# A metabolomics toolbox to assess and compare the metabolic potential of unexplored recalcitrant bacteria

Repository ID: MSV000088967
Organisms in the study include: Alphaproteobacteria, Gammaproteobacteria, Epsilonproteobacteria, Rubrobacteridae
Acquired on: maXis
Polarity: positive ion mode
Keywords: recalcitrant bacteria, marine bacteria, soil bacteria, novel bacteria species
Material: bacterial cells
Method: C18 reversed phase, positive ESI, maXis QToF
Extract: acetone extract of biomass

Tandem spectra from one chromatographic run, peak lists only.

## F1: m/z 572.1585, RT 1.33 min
STRONG	206.0464 / 389.1037
WEAK	86.0966 / 104.1073 / 146.9728 / 163.0604 / 207.0497 / 208.0440 / 287.1652 / 386.0945 / 387.0930 / 388.0934 / 390.1072 / 391.1019

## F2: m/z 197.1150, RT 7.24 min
STRONG	138.0663 / 195.0880 / 197.1151
WEAK	69.0446 / 83.0605 / 110.0715 / 123.0433 / 139.0709 / 179.1042

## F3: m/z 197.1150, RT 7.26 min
STRONG	138.0662 / 139.0722 / 195.0879 / 197.1154
WEAK	83.0606 / 110.0716 / 121.0627 / 123.0432 / 138.1279 / 179.1046

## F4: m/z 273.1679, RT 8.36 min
STRONG	271.1523 / 273.1679

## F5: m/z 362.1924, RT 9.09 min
STRONG	362.1919

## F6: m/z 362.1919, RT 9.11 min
STRONG	362.1923

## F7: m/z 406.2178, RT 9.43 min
STRONG	406.2176

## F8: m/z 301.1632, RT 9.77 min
STRONG	255.1573 / 299.1470 / 301.1629
WEAK	130.0657

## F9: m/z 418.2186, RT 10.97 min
STRONG	418.2172

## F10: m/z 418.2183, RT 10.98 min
STRONG	418.2181

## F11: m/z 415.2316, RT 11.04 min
STRONG	415.2312

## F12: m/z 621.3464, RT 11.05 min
STRONG	621.3099 / 621.3457

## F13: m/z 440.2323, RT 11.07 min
STRONG	440.2317

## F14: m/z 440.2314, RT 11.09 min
STRONG	440.2319

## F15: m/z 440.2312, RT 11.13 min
STRONG	440.2307

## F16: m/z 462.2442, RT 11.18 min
STRONG	462.2434
WEAK	460.2606

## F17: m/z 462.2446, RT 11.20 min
STRONG	460.2602 / 462.2441
WEAK	264.1758

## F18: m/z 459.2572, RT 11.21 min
STRONG	459.2566
WEAK	201.1123

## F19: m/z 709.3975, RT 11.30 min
STRONG	709.3990

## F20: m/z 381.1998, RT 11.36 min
STRONG	381.1995

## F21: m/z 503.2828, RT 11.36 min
STRONG	503.2824

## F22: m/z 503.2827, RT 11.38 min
STRONG	503.2832

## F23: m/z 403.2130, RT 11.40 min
STRONG	403.2126

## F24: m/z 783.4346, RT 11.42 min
STRONG	783.4352
WEAK	595.3291

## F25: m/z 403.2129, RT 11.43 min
STRONG	403.2128
WEAK	215.1286

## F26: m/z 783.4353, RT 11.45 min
STRONG	783.4336

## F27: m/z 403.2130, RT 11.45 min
STRONG	403.2126
WEAK	215.1288

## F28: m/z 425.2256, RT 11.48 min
STRONG	425.2256
WEAK	59.0490 / 117.0913 / 175.1330

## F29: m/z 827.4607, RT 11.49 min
STRONG	827.4603
WEAK	639.3533

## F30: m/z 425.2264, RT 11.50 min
STRONG	425.2258
WEAK	117.0916 / 215.1279 / 405.7352

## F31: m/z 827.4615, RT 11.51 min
STRONG	827.4614
WEAK	639.3582

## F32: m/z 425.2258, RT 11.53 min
STRONG	425.2259
WEAK	117.0915 / 215.1280

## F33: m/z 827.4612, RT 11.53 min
STRONG	827.4611

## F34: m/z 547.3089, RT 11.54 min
STRONG	547.2722 / 547.3093

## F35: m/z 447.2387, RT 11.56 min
STRONG	447.2384
WEAK	215.1269 / 236.1624 / 237.1650 / 445.2773

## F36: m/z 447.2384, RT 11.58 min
STRONG	447.2384
WEAK	215.1278 / 236.1624

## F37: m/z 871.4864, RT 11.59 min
STRONG	871.4867

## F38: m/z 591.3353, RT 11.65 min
STRONG	591.3357
WEAK	199.1334 / 266.1732 / 589.3384

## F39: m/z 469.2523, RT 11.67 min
STRONG	469.2523
WEAK	215.1284

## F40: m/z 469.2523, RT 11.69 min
STRONG	469.2512
WEAK	89.0596 / 133.0859 / 215.1284
